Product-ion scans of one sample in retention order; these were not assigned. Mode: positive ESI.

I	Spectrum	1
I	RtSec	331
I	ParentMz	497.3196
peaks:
337.2664 [3.13]
494.2968 [6.04]
495.3043 [100.00]
497.3192 [58.11]

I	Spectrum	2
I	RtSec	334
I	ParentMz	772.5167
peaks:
135.0931 [3.80]
243.1978 [3.77]
261.2079 [10.54]
304.2515 [5.76]
317.2376 [14.36]
329.1989 [3.65]
335.2497 [5.44]
465.2937 [3.17]
595.4713 [100.00]
596.4745 [46.68]
597.4794 [8.61]
653.4672 [3.61]
736.4916 [3.90]

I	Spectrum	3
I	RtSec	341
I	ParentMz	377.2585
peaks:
95.0592 [5.32]
100.9667 [4.96]
112.0015 [9.84]
130.9769 [14.21]
148.9944 [13.12]
155.0642 [4.81]
157.0798 [14.72]
171.0945 [5.47]
175.1286 [5.91]
197.1032 [6.78]
319.1831 [14.28]
320.1888 [7.95]
337.1916 [20.78]
338.1980 [7.80]
377.2591 [100.00]

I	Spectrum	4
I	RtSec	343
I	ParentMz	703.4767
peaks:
184.0551 [0.81]
249.1333 [0.57]
317.2004 [0.59]
335.2109 [17.53]
336.2125 [2.53]
337.2193 [1.19]
347.1803 [0.59]
349.2258 [1.01]
363.2536 [0.61]
377.2558 [0.53]
391.2383 [14.32]
392.2390 [1.81]
465.2840 [0.61]
563.3523 [2.19]
564.3541 [1.00]
577.3715 [2.56]
585.4091 [1.46]
644.0048 [0.57]
700.4506 [0.85]
701.4616 [2.47]
703.4777 [100.00]

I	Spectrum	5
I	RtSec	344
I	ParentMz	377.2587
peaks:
93.0400 [3.04]
130.9795 [4.61]
157.0803 [7.47]
159.0964 [3.82]
195.0972 [3.39]
197.1151 [4.82]
208.1052 [5.00]
209.1147 [4.34]
211.1297 [3.30]
221.1211 [3.56]
223.1317 [6.73]
234.1182 [3.13]
235.1338 [10.16]
249.1496 [6.34]
250.1581 [12.51]
251.1662 [4.17]
252.1730 [3.21]
319.1839 [3.17]
337.1981 [5.34]
338.1977 [4.17]
375.2959 [14.12]
377.2600 [100.00]

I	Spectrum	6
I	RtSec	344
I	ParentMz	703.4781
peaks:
175.1266 [1.13]
184.0560 [1.19]
249.1324 [4.60]
250.1303 [1.34]
263.2251 [1.24]
317.1668 [1.34]
317.2002 [1.55]
335.2091 [9.45]
336.2108 [2.33]
347.2175 [1.08]
349.2263 [3.06]
351.2314 [2.36]
353.1887 [1.34]
374.2475 [1.41]
377.2139 [1.23]
377.2588 [2.71]
378.2662 [1.05]
389.1953 [1.33]
391.2417 [8.64]
392.2385 [2.98]
563.3599 [1.48]
577.3749 [2.00]
585.4150 [4.67]
586.4192 [1.37]
603.4111 [1.27]
700.4488 [1.54]
701.4645 [8.75]
703.4785 [100.00]

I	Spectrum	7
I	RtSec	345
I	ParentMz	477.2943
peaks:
93.0419 [2.03]
105.0431 [3.76]
109.0788 [2.99]
123.0583 [2.00]
124.0131 [3.20]
161.1044 [2.53]
170.9914 [2.59]
251.0346 [5.49]
252.0393 [3.63]
289.1472 [1.97]
303.2223 [2.43]
307.0995 [6.67]
325.2045 [6.21]
337.2624 [6.88]
353.1990 [5.76]
363.0833 [2.75]
363.1649 [12.13]
371.2120 [16.48]
373.2191 [5.44]
391.0682 [1.97]
445.2631 [1.97]
459.2847 [21.41]
460.2836 [4.75]
461.2019 [2.43]
475.2262 [2.00]
475.2866 [2.77]
475.3461 [2.40]
477.2925 [100.00]

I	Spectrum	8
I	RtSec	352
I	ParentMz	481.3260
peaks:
137.0756 [2.40]
149.0751 [4.05]
202.0909 [8.97]
209.0697 [2.79]
337.2683 [5.44]
353.2059 [2.17]
373.2379 [2.56]
461.2054 [3.01]
463.2706 [2.14]
463.3209 [2.46]
479.2102 [5.09]
479.2700 [12.79]
481.3240 [100.00]

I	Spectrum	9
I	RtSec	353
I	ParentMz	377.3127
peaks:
93.0413 [3.84]
107.0584 [4.66]
121.0766 [3.29]
129.0451 [3.31]
142.0545 [5.18]
149.1109 [11.98]
157.0798 [100.00]
158.0833 [14.10]
159.0957 [57.03]
160.1005 [6.45]
171.0951 [10.52]
183.0987 [3.17]
197.1132 [4.03]
199.1304 [3.22]
211.1311 [4.23]
237.1496 [4.70]
251.1655 [5.44]
252.1710 [3.71]
253.1810 [5.67]
375.2973 [3.31]
377.3121 [66.11]

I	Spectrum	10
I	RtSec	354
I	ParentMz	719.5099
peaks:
319.2116 [1.27]
335.2141 [0.84]
335.2492 [0.89]
345.1812 [0.85]
367.2376 [9.31]
368.2403 [1.69]
375.2480 [1.19]
377.3139 [0.95]
423.2682 [9.16]
449.2445 [0.70]
717.4968 [1.08]
719.5082 [100.00]

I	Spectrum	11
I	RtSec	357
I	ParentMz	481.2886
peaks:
355.2150 [45.73]
356.2210 [11.99]
357.2190 [2.49]
373.2283 [2.07]
479.3096 [17.46]
481.2884 [100.00]

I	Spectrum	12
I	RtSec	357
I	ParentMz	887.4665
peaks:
127.0165 [0.57]
383.1958 [2.22]
428.2312 [0.50]
445.3246 [0.63]
449.2945 [0.99]
450.3014 [0.55]
455.2190 [2.25]
456.2462 [0.56]
457.2243 [1.06]
463.2801 [1.31]
481.2939 [1.31]
482.2945 [0.76]
527.2442 [0.72]
641.3092 [0.65]
773.4166 [0.58]
795.4166 [0.89]
887.4655 [100.00]

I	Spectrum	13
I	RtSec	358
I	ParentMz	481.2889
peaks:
355.2160 [44.24]
356.2190 [11.80]
357.2198 [1.37]
479.2135 [1.59]
479.3086 [30.81]
481.2888 [100.00]

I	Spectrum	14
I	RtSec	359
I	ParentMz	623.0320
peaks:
269.9242 [4.15]
289.9311 [5.32]
290.9155 [3.93]
329.9513 [4.23]
331.9438 [7.49]
351.9507 [7.62]
353.9462 [5.36]
393.9625 [18.00]
413.9711 [13.34]
415.9662 [15.96]
455.9839 [16.18]
457.9782 [5.92]
475.9903 [21.93]
477.9847 [33.33]
540.0039 [91.93]
541.0048 [7.78]
558.0146 [30.69]
623.0317 [100.00]

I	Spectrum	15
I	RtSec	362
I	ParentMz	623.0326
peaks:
290.9151 [4.14]
331.9434 [9.33]
351.9497 [4.38]
393.9649 [18.32]
413.9700 [11.14]
415.9670 [12.24]
455.9822 [17.34]
457.9784 [5.03]
475.9887 [18.13]
477.9857 [29.20]
478.9825 [3.85]
540.0039 [81.64]
541.0087 [7.71]
558.0141 [25.91]
623.0308 [100.00]

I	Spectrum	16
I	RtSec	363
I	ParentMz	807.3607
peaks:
135.0184 [34.35]
247.0798 [93.75]
248.0824 [11.81]
359.1382 [100.00]
360.1408 [22.92]
379.2756 [8.17]
451.3133 [3.78]
453.3272 [3.41]
471.1945 [50.05]
472.1997 [14.79]
583.2521 [21.58]
584.2538 [7.58]
695.3041 [13.70]
696.3080 [7.29]
807.3604 [47.49]

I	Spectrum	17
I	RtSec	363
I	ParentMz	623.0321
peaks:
331.9451 [10.53]
351.9490 [4.28]
393.9641 [15.11]
395.9640 [3.88]
413.9706 [10.42]
415.9657 [7.96]
455.9810 [14.83]
457.9741 [4.23]
475.9884 [16.25]
477.9862 [30.12]
540.0047 [83.58]
541.0059 [6.88]
558.0167 [23.69]
623.0320 [100.00]

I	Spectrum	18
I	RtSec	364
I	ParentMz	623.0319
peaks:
269.9239 [3.88]
289.9300 [4.33]
331.9432 [10.29]
351.9508 [5.93]
393.9638 [19.96]
413.9710 [13.80]
415.9668 [11.76]
455.9841 [16.04]
457.9799 [4.46]
475.9909 [20.46]
477.9838 [34.49]
540.0038 [96.94]
541.0059 [8.13]
558.0141 [27.32]
623.0316 [100.00]

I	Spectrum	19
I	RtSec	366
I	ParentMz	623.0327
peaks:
125.9672 [3.93]
289.9315 [6.53]
291.9282 [4.96]
329.9492 [4.19]
331.9426 [10.11]
333.9416 [4.54]
351.9503 [7.48]
353.9459 [4.24]
393.9631 [19.23]
413.9698 [15.46]
415.9675 [13.73]
455.9824 [19.45]
457.9795 [6.74]
475.9903 [22.49]
477.9843 [33.31]
478.9868 [4.13]
540.0040 [93.19]
541.0033 [9.56]
558.0155 [28.26]
623.0317 [100.00]

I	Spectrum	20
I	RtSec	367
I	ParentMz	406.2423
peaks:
131.0261 [58.69]
132.0271 [5.54]
188.0887 [100.00]
189.0938 [15.47]
197.1143 [3.80]
202.1029 [10.15]
259.1641 [4.07]
276.1957 [4.72]
339.1806 [3.58]
389.2166 [5.97]
406.2409 [26.81]

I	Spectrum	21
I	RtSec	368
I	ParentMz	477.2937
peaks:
124.9136 [18.15]
137.0712 [6.25]
147.0297 [6.85]
149.0027 [6.63]
176.0471 [5.35]
219.0982 [5.12]
251.0358 [4.97]
337.2639 [30.88]
363.1609 [7.83]
364.1620 [5.42]
365.1623 [7.00]
461.1978 [13.18]
475.2871 [8.51]
477.2935 [100.00]

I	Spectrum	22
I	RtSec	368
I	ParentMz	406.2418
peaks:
103.0298 [4.65]
112.0871 [4.71]
131.0248 [67.14]
132.0307 [5.92]
188.0888 [100.00]
189.0940 [18.31]
190.0964 [4.11]
202.1054 [13.42]
203.1065 [4.05]
259.1746 [7.13]
388.2400 [4.35]
389.2133 [7.19]
406.2430 [32.20]

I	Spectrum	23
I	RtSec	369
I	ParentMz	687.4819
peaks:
335.2117 [14.16]
337.0926 [2.48]
337.2654 [2.48]
391.2376 [7.77]
684.4536 [4.16]
685.4570 [5.00]
687.4822 [100.00]

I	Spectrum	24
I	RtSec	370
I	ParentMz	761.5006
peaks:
95.0569 [9.01]
105.0422 [8.07]
109.0735 [7.60]
134.9580 [8.54]
149.1105 [18.10]
151.0896 [9.48]
154.9887 [21.31]
179.1235 [13.17]
184.0563 [9.33]
277.2060 [15.67]
337.2611 [17.79]
349.1353 [13.72]
351.2461 [8.00]
433.2976 [9.17]
491.3705 [69.19]
492.3733 [19.20]
493.3743 [8.70]
513.3929 [17.00]
531.4025 [21.24]
545.4167 [100.00]
546.4216 [37.62]
547.4199 [10.42]
575.5050 [10.50]
576.5067 [8.39]
613.4799 [56.05]
614.4924 [17.87]
653.4722 [8.07]
729.4450 [9.95]

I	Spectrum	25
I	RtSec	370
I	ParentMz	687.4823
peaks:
162.0340 [1.72]
184.0543 [1.65]
277.1782 [1.50]
317.1960 [2.23]
335.2105 [16.04]
336.2141 [2.82]
351.1736 [1.54]
375.2359 [3.91]
391.2450 [9.27]
392.2437 [1.81]
573.3762 [2.93]
588.3878 [1.56]
645.4556 [1.47]
684.4328 [2.19]
685.4648 [13.00]
687.4830 [100.00]

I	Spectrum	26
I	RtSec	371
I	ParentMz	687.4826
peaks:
317.1965 [3.52]
319.2103 [1.64]
335.2119 [13.12]
336.2143 [3.44]
373.2276 [2.07]
375.2423 [2.30]
391.2393 [8.98]
392.2446 [1.90]
684.4561 [1.49]
685.4677 [34.72]
687.4813 [100.00]

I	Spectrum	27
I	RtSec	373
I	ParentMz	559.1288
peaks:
97.0368 [2.17]
133.9957 [2.72]
197.0616 [1.96]
227.0303 [1.93]
262.2126 [2.66]
301.2154 [2.52]
356.0605 [3.45]
357.0577 [4.22]
559.1280 [100.00]

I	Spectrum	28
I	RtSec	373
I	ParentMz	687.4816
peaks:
317.1996 [5.15]
335.2079 [10.34]
336.2126 [2.64]
373.2225 [2.73]
375.2361 [2.78]
391.2368 [7.14]
684.4356 [3.78]
685.4683 [80.13]
687.4827 [100.00]

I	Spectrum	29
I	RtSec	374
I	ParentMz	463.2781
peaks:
355.2162 [34.20]
356.2191 [7.86]
357.2209 [1.12]
373.2249 [1.47]
463.2769 [100.00]

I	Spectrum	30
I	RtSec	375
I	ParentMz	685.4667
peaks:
317.2020 [5.80]
335.2086 [5.21]
336.2130 [3.81]
373.2312 [3.76]
389.2336 [1.77]
391.2424 [6.27]
463.2731 [2.36]
622.0244 [3.07]
683.4400 [3.44]
683.4985 [1.82]
685.4648 [100.00]

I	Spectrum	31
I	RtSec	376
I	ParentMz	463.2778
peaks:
131.0229 [1.56]
355.2158 [38.92]
356.2191 [10.80]
463.2771 [100.00]

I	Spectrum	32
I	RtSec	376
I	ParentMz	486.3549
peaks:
69.0383 [7.65]
95.0587 [8.58]
105.0473 [6.25]
109.0409 [11.87]
109.0755 [5.91]
123.0932 [10.42]
125.1104 [8.09]
135.0938 [4.85]
143.0601 [3.78]
149.1109 [49.22]
150.1143 [4.70]
163.1273 [12.45]
174.1165 [3.49]
184.9626 [3.59]
185.1141 [6.20]
189.0718 [8.19]
191.0854 [11.05]
199.1286 [7.42]
213.1128 [4.55]
217.1038 [3.49]
219.1953 [19.38]
220.2047 [3.68]
227.1292 [6.68]
231.1202 [3.83]
245.1380 [7.22]
315.2208 [100.00]
316.2219 [33.96]
333.2372 [4.55]

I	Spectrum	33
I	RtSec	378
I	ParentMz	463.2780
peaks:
80.9232 [5.00]
184.9584 [6.92]
355.2167 [32.47]
356.2118 [7.88]
460.2975 [4.35]
463.2769 [100.00]

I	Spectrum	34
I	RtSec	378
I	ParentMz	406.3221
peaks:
109.0759 [3.53]
131.0257 [35.55]
132.0287 [6.74]
149.1098 [4.34]
150.1113 [4.28]
161.1112 [4.34]
187.1021 [4.44]
188.0887 [100.00]
189.0908 [14.83]
193.0813 [4.07]
202.1051 [13.98]
258.1853 [3.59]
276.1957 [5.89]
360.3150 [17.55]
389.2119 [7.87]
406.3211 [13.65]

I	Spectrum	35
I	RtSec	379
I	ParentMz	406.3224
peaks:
103.0247 [4.79]
112.0832 [4.79]
131.0256 [69.19]
167.0635 [4.79]
179.0688 [6.26]
181.0793 [7.54]
188.0887 [100.00]
189.0948 [12.46]
195.0968 [6.58]
202.1053 [5.88]
203.1155 [5.37]
222.1205 [5.11]
225.1126 [6.13]
225.1521 [4.66]
249.1497 [6.90]
276.1980 [9.27]
360.3258 [4.22]
388.2292 [5.37]
389.2036 [8.31]
406.3171 [5.11]

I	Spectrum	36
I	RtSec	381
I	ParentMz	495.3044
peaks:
78.0205 [1.17]
176.0470 [0.98]
263.2246 [0.97]
353.2005 [1.40]
355.2139 [28.20]
356.2206 [6.57]
357.2238 [1.60]
373.2254 [1.88]
495.3054 [100.00]

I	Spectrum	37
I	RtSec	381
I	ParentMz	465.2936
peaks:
90.9477 [1.77]
131.0225 [2.59]
356.2181 [1.35]
357.2313 [33.01]
358.2334 [8.15]
359.2361 [1.41]
463.2903 [3.59]
465.2925 [100.00]

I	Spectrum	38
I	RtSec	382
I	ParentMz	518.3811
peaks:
83.0548 [6.02]
104.0778 [5.79]
105.0432 [5.48]
124.9737 [6.41]
125.1077 [7.65]
135.0941 [6.87]
137.0299 [6.26]
141.0716 [5.25]
149.1105 [29.10]
163.1318 [7.80]
184.0555 [34.59]
184.8699 [12.43]
191.0068 [6.56]
191.0880 [27.56]
219.1958 [14.75]
227.1307 [9.50]
231.1217 [9.81]
245.1396 [14.51]
263.2244 [6.56]
297.2144 [6.79]
315.2225 [100.00]
316.2245 [26.95]
337.2603 [12.51]
502.3219 [6.41]
515.3214 [5.79]
515.3608 [8.88]
516.3705 [7.10]

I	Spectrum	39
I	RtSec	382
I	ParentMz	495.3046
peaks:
355.2160 [33.01]
356.2186 [9.03]
373.2279 [1.34]
463.2718 [1.09]
495.3046 [100.00]

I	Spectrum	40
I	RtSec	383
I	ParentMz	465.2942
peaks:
123.0166 [7.21]
198.9817 [6.19]
293.0095 [5.82]
299.0395 [5.08]
351.1463 [6.48]
357.2302 [36.96]
463.2730 [13.84]
463.3038 [10.83]
465.2948 [100.00]

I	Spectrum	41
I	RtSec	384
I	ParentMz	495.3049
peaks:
163.0506 [1.73]
355.2153 [57.76]
356.2182 [9.37]
357.2279 [6.19]
373.2265 [2.35]
437.1873 [2.04]
495.3052 [100.00]

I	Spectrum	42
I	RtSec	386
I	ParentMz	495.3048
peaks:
123.0912 [3.93]
125.0732 [3.39]
132.0786 [3.01]
176.0462 [3.68]
337.2646 [3.26]
355.2160 [52.69]
356.2198 [24.44]
357.2264 [5.36]
495.3044 [100.00]

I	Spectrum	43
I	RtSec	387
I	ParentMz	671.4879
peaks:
84.0516 [1.77]
97.0757 [1.49]
184.8684 [1.39]
232.1947 [2.02]
279.1082 [1.43]
319.2140 [6.56]
320.2181 [1.83]
329.2792 [2.19]
335.2528 [1.58]
375.2434 [11.99]
376.2489 [3.57]
576.5007 [1.60]
669.4589 [1.49]
671.4869 [100.00]

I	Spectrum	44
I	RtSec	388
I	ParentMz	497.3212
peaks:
80.9180 [2.78]
95.0574 [2.40]
124.9963 [2.15]
163.0515 [2.33]
176.0458 [1.83]
235.1158 [1.65]
337.2617 [2.23]
355.2144 [2.05]
357.2307 [18.14]
358.2323 [4.30]
457.2242 [3.70]
465.2844 [2.80]
495.3041 [6.30]
497.3226 [100.00]

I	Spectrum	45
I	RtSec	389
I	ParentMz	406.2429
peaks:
103.0285 [4.45]
131.0257 [38.84]
132.0289 [7.33]
188.0877 [100.00]
189.0885 [5.44]
202.1056 [18.90]
258.1810 [4.35]
389.2301 [3.61]
406.2432 [19.17]

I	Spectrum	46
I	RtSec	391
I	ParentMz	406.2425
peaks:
103.0263 [11.56]
116.0280 [8.23]
131.0254 [78.03]
132.0289 [9.80]
172.0950 [16.77]
187.1040 [7.98]
188.0888 [100.00]
189.0930 [12.50]
202.1074 [13.88]
204.0712 [10.74]
388.2321 [8.29]
389.2361 [4.33]
406.2417 [16.77]

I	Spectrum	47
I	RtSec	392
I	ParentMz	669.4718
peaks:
107.0622 [1.93]
176.0479 [3.72]
219.0795 [2.02]
256.1983 [2.08]
267.1077 [2.11]
317.1987 [17.47]
318.1965 [3.07]
319.2097 [2.28]
365.0914 [2.81]
373.2288 [10.74]
374.2292 [2.69]
376.2451 [2.02]
401.1663 [1.96]
575.5084 [2.14]
622.0239 [9.04]
623.0490 [2.98]
669.4684 [100.00]

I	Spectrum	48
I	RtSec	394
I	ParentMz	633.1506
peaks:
237.0995 [3.38]
357.0594 [5.89]
630.2570 [2.59]
631.4864 [4.39]
633.1521 [100.00]

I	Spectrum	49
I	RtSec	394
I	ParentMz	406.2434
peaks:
131.0262 [67.14]
132.0298 [8.73]
175.0134 [3.86]
184.8714 [7.56]
188.0883 [100.00]
189.0921 [7.45]
190.0983 [3.54]
202.1043 [8.36]
276.1894 [6.96]
388.2330 [7.40]
406.2419 [16.35]

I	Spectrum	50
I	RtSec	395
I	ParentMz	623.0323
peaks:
269.9241 [4.81]
289.9318 [8.40]
331.9442 [8.77]
351.9536 [6.34]
353.9479 [4.63]
373.9574 [5.40]
393.9633 [17.26]
413.9693 [9.84]
415.9654 [16.05]
455.9830 [14.10]
457.9786 [5.22]
475.9898 [18.10]
477.9861 [33.49]
540.0037 [85.92]
541.0081 [10.94]
558.0142 [24.54]
623.0319 [100.00]

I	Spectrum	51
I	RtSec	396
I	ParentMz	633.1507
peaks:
286.9853 [2.39]
355.0607 [3.31]
357.0627 [3.11]
359.0182 [3.55]
633.1489 [100.00]

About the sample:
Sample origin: Pholiota flammans
MS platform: impact HD
Study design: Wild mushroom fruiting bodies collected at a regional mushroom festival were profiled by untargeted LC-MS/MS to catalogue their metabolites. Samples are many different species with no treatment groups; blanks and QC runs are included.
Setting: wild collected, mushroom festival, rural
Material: mushroom fruiting body tissue
Extract: methanol
Study: Mount Pisgah Mushrooms 2019 Samples
Keywords: Mushrooms, Mount Pisgah
